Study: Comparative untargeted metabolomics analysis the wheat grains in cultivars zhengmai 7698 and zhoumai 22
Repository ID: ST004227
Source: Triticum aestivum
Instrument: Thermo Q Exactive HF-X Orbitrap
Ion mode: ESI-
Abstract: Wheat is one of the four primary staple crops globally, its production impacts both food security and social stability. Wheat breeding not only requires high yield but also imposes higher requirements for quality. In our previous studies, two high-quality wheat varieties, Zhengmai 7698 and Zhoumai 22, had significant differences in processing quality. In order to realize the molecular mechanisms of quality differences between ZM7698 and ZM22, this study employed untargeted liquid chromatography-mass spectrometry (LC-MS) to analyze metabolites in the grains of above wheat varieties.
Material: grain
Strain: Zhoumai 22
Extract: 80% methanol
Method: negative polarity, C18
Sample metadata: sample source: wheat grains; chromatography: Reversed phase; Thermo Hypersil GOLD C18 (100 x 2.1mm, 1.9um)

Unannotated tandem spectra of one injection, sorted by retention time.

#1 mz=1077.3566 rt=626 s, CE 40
1047.3859,28
880.9821,35
721.9171,29
344.1026,36
316.2182,31
301.0008,100
255.2360,30
115.1408,26

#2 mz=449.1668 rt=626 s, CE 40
431.3955,27
391.2281,23
381.3433,46
313.1966,46
300.9879,100
281.2521,44
264.9901,18
255.2325,96
152.9962,22
102.9556,95
100.9719,14
90.0821,12

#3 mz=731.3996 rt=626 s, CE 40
525.4626,22
459.2107,25
394.9146,22
388.2191,21
386.2373,22
385.1917,26
367.0922,22
323.2234,22
300.9968,85
255.2368,69
248.9635,35
171.1845,21
115.1164,22
112.9846,100

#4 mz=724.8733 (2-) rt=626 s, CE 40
867.5545,10
729.7220,10
583.6083,9
385.1920,13
361.9910,9
316.9452,9
300.9857,30
255.2334,22
241.0118,12
214.9623,12
214.9373,100
205.9228,9
171.1014,29
167.5392,9
152.9949,12
149.3479,10
145.2596,8
142.5763,8
118.0100,8
112.9837,31

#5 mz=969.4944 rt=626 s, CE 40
509.1400,6
301.0013,27
287.9432,6
259.6096,6
213.6416,12
213.6155,100
149.4132,7
136.3952,6
97.7302,6

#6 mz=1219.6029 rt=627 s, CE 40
710.5887,30
710.4744,28
301.0162,38
300.9744,100
255.2332,54
222.9529,20

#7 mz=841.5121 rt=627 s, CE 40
556.8735,7
301.0125,8
300.9729,14
225.9546,5
213.9861,100
213.9649,8
188.8012,7
145.0636,5
113.0438,6
80.9644,11
75.0119,5

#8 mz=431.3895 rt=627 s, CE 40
431.3897,100
389.3786,4
387.4040,1
122.0375,1
81.0341,1

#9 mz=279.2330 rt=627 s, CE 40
279.2329,100
261.2254,1
259.0022,1
238.9947,1
218.9888,1

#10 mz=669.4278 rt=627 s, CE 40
533.4642,15
391.2256,19
323.2208,56
300.9974,15
255.2329,100
214.2596,8
214.2334,49
152.9963,8
112.9855,12
78.9584,8

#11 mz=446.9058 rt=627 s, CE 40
310.9361,9
301.0072,6
300.9670,5
242.9435,45
225.0105,7
174.9555,100
146.9603,54
118.9669,4

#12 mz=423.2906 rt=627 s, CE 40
423.2967,100
355.3220,25
301.0179,9
300.9759,16
255.2361,12
234.2243,4
218.0946,94
217.0875,6
213.7580,79
203.0711,42
202.0649,10
169.9069,4
165.0570,13
165.0416,4
152.9949,68
114.0015,4
78.9579,31

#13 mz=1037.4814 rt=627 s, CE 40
833.5148,35
624.9227,25
392.8202,26
300.9888,100
116.0912,23
92.0336,27

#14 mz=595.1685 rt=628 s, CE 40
459.2073,16
391.2126,11
323.2207,41
300.9962,8
255.2330,51
248.9608,13
180.9725,13
112.9846,100

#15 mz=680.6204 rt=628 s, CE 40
680.6206,100
453.9657,3
438.3943,6
426.3991,4
383.3540,21
365.3442,5
337.3476,36
335.3318,3
300.9862,21
253.2181,10
223.2072,7
88.0396,4
73.0283,5
60.0442,3

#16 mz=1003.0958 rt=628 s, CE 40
711.1705,32
370.8126,15
300.9813,100
280.2399,58
279.2379,50
126.1132,14

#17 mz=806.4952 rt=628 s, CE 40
711.6420,44
301.0046,100
109.2748,21
62.4824,51

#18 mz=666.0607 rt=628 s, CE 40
666.0702,60
301.0046,100
139.1174,23

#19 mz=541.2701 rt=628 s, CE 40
473.2824,100
383.1511,5
300.9911,18
214.8369,33
214.8099,32
205.1619,14
145.0175,6
78.9587,8

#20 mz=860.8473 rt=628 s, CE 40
495.2955,10
368.7943,11
300.9905,27
279.2356,16
216.0269,100
132.8870,11
126.8844,10
111.9969,9
78.9585,12

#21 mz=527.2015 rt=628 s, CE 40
459.2113,15
391.2188,14
323.2205,58
300.9756,4
255.2329,67
248.9605,6
180.9724,12
152.9968,4
112.9845,100

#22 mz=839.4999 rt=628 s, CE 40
711.0231,36
350.2472,14
300.9816,100
246.2650,15
194.9806,14
110.0790,13
80.9645,28
73.9256,11

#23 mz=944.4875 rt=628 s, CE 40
712.4530,33
472.3531,12
324.4016,9
321.8556,9
300.9865,100

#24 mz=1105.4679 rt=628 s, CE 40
711.0023,32
364.9104,20
301.0033,100
281.1993,17
279.2389,20
163.9963,20
159.0831,21

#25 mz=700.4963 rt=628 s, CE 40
700.4923,59
392.1169,11
300.9903,100
241.2170,87
152.9971,38
103.8558,11
78.9581,22
54.8968,12

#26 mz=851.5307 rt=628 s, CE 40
710.7518,25
453.7608,27
301.2311,24
301.0018,100
300.9596,21
281.2496,27
271.2305,35
241.0117,28
191.0320,24
122.1555,21
112.1036,21
96.9795,21
78.9582,28
63.9436,29

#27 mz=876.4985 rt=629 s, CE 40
710.5640,34
701.2870,19
698.5823,18
524.3978,27
410.3685,22
339.9416,21
301.0015,100
142.9408,20
111.8848,17

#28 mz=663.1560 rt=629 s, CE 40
576.3514,14
459.2089,23
456.0301,13
328.0379,11
323.2247,33
300.9931,28
255.2326,53
248.9628,22
206.2404,11
114.0707,11
112.9846,100
55.0849,10

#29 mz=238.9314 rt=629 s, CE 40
223.0281,100
112.9857,4
102.9557,53
91.0219,7
74.9903,5

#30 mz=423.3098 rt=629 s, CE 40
355.3216,100
301.0049,13
218.0948,98
217.0881,5
203.0707,43
202.0645,12
185.0610,5
177.0553,5
165.0554,9
152.9950,83
78.9578,40

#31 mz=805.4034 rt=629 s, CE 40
323.2260,13
301.0022,18
300.9678,13
255.2367,14
216.2513,100
216.2311,11
71.0202,9

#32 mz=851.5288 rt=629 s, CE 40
609.2029,22
300.9813,100
272.1615,21
271.2310,41
209.1571,22
78.9584,36

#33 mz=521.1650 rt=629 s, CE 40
316.9478,14
248.9602,45
180.9722,16
112.9844,100

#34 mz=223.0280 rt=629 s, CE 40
223.0280,100
215.9637,1
215.9377,2
206.9966,4
202.9930,1
182.9892,1
154.9948,1
149.0087,8
116.9963,1
112.9857,1
110.9761,1
93.0003,3
74.9896,8

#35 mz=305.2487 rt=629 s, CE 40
305.2487,100
300.9922,27
284.9984,4
264.9942,9
252.1679,3
250.1371,3
216.9906,4
178.9929,3
174.9554,24
146.9621,15
118.9660,4
85.0890,3
59.0129,5

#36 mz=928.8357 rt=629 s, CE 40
710.2075,34
506.9870,14
300.9828,100
172.7635,14
67.1608,14

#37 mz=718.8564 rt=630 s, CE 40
604.7829,21
300.9960,100
255.2366,31
157.1272,19
119.0395,20
78.9588,35

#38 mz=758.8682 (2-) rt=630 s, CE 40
864.9220,37
457.5143,32
376.6644,32
305.2523,29
301.0413,49
300.9810,100
255.2334,33
221.7063,63
221.6861,39
171.1015,44
168.9761,31
161.3567,26
152.9948,31
147.7043,31
132.0277,28
110.0257,31

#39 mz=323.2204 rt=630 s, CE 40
323.2206,62
255.2331,100

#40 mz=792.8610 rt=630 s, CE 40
709.6530,20
300.9841,100
245.1771,13
201.2322,14
134.0008,14
112.9853,33
79.0936,14

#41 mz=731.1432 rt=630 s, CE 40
698.9017,31
589.7366,30
301.0154,67
300.9740,100
297.7141,28
278.0848,29
255.2371,86
112.9854,36
91.8921,24

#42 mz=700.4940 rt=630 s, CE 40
700.4932,60
301.0016,61
241.2177,100
152.9951,39
78.9586,32

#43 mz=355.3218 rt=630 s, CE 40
355.3223,100
353.3110,1
337.3165,1
334.9973,1
314.9899,1
311.3006,1
309.3161,3
301.0035,2
214.1329,7
211.0002,1
116.9276,4
115.9207,1
99.9254,2

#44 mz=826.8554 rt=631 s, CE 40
710.6835,31
361.2316,17
301.0162,45
300.9736,100
279.2366,70

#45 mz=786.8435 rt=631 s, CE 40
711.4054,21
300.9951,100
283.2169,11
266.9446,11
154.0385,9
127.1518,11

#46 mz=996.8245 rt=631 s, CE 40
860.7100,21
711.5906,22
711.3828,20
301.0368,45
300.9813,100
147.1191,20

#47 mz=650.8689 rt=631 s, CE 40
631.1598,34
300.9863,100
219.2523,27
200.2370,28
174.9572,56
133.9381,35
101.0933,27

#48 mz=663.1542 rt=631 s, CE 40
300.9930,100
239.7104,13
173.2479,11
161.6627,12
121.7765,14
112.9854,29
106.6526,11
98.6761,12
81.3337,12
65.5459,11
62.5407,23
62.5374,17

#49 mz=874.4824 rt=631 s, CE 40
711.0847,30
301.0013,100
179.3809,13
97.0738,13
85.6982,11
62.5591,37

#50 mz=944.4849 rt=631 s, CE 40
710.8057,17
710.6943,19
563.5929,16
300.9976,100
219.1348,12
156.0267,12
82.0196,12

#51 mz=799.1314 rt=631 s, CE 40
710.9167,19
410.2647,19
300.9992,100
268.0996,19
